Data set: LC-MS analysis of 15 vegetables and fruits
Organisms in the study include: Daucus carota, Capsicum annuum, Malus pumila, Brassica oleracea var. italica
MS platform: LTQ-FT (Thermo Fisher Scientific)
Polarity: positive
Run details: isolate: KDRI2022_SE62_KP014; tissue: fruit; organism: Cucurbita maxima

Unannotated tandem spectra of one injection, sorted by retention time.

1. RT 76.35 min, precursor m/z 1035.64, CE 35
{"peakList": [[518.26, 100], [500.39, 44], [701.39, 13], [976.41, 5], [532.29, 5], [700.76, 2]]}

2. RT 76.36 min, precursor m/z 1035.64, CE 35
{"peakList": [[518.27, 100], [519.34, 57], [500.41, 43], [501.34, 25], [701.15, 18], [532.30, 8], [702.24, 6], [977.17, 6], [533.36, 5]]}

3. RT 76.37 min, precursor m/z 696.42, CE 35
{"peakList": [[499.16, 100], [355.19, 100], [664.64, 59], [661.18, 34], [679.00, 29], [567.90, 24], [678.07, 24], [660.55, 23], [263.25, 22], [361.07, 20], [463.64, 16], [337.39, 15], [516.53, 15], [525.35, 14], [529.61, 13], [621.91, 13], [552.35, 12], [624.67, 12], [534.58, 12], [679.66, 12], [665.41, 11], [434.35, 11]]}

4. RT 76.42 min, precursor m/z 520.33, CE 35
{"peakList": [[183.98, 100], [502.36, 90], [184.99, 41], [186.03, 28], [501.43, 9], [500.34, 3]]}

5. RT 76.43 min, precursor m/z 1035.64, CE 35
{"peakList": [[518.26, 100], [500.32, 37], [701.13, 15], [532.23, 5], [976.35, 3], [642.25, 2]]}

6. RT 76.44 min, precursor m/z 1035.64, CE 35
{"peakList": [[518.23, 100], [519.33, 60], [500.33, 34], [501.40, 20], [701.28, 15], [533.23, 5], [532.25, 5], [702.44, 3], [308.00, 2]]}

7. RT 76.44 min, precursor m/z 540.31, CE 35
{"peakList": [[481.19, 100], [357.29, 4]]}

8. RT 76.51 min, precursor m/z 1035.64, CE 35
{"peakList": [[518.21, 100], [519.28, 86], [500.29, 51], [501.41, 39], [532.35, 14], [701.84, 11], [533.35, 5], [702.69, 5], [308.13, 4]]}

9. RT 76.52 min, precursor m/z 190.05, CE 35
{"peakList": [[148.88, 100], [172.09, 3]]}

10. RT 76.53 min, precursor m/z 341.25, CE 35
{"peakList": [[325.21, 100], [307.18, 4]]}

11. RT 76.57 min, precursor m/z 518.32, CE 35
{"peakList": [[183.97, 100], [500.34, 59]]}

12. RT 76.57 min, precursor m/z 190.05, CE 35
{"peakList": [[148.88, 100]]}

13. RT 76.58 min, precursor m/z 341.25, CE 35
{"peakList": [[325.21, 100], [307.35, 3]]}

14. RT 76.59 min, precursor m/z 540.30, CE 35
{"peakList": [[481.27, 100]]}

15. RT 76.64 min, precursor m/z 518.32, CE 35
{"peakList": [[184.06, 100], [500.32, 58]]}

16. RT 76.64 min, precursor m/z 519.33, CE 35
{"peakList": [[183.98, 100], [501.28, 74], [184.99, 26]]}

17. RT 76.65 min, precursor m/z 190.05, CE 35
{"peakList": [[148.88, 100]]}

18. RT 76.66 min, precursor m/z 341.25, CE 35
{"peakList": [[325.19, 100], [307.21, 2]]}

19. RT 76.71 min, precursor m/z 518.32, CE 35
{"peakList": [[183.97, 100], [500.35, 59]]}

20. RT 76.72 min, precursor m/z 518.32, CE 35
{"peakList": [[183.97, 100], [501.29, 73], [185.08, 25]]}

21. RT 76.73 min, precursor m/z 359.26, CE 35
{"peakList": [[341.16, 100], [251.11, 16], [323.22, 11], [284.81, 5], [283.64, 4], [317.10, 4], [246.52, 4], [312.93, 3], [265.18, 3], [209.09, 2], [261.00, 2], [254.67, 2], [315.33, 2]]}

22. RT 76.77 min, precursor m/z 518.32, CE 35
{"peakList": [[183.97, 100], [501.31, 68], [185.01, 24], [500.49, 9]]}

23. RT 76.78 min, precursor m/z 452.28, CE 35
{"peakList": [[434.25, 100], [311.30, 62], [184.11, 10], [278.71, 7], [391.12, 4], [279.86, 3], [332.35, 3], [198.12, 2], [416.48, 2]]}

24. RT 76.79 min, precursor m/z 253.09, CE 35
{"peakList": [[151.01, 100], [151.97, 85], [236.00, 56], [238.93, 32], [226.07, 20], [205.88, 15], [198.14, 9], [194.18, 8], [184.14, 8], [218.21, 7], [237.33, 6], [130.01, 5], [128.91, 5], [123.98, 5], [180.09, 4], [186.08, 4], [219.22, 4], [164.04, 4], [152.96, 4], [161.47, 4], [175.93, 4], [210.88, 4]]}

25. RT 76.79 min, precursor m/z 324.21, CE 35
{"peakList": [[268.14, 100], [212.03, 4]]}

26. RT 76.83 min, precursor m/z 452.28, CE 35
{"peakList": [[434.13, 100], [311.28, 75], [183.86, 7], [391.20, 5], [435.29, 4], [278.94, 3], [280.34, 3], [332.53, 2]]}

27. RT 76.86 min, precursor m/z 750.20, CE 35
{"peakList": [[417.29, 100], [445.15, 73], [570.25, 56], [623.33, 45], [735.52, 43], [375.34, 39], [645.51, 34], [433.60, 30], [717.41, 30], [691.59, 29], [459.31, 27], [431.28, 26], [599.64, 25], [500.26, 25], [511.34, 23], [731.90, 23], [391.26, 22], [669.33, 21], [629.60, 20], [503.20, 19], [715.27, 19], [661.57, 17]]}

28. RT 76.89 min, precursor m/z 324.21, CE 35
{"peakList": [[268.10, 100], [212.09, 3]]}

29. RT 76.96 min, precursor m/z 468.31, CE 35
{"peakList": [[450.30, 100], [184.02, 35]]}

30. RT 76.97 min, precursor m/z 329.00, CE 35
{"peakList": [[252.86, 100], [250.85, 47], [310.21, 28], [174.89, 19], [311.29, 13], [176.87, 9], [98.85, 3], [214.18, 2], [287.97, 2], [292.16, 2]]}
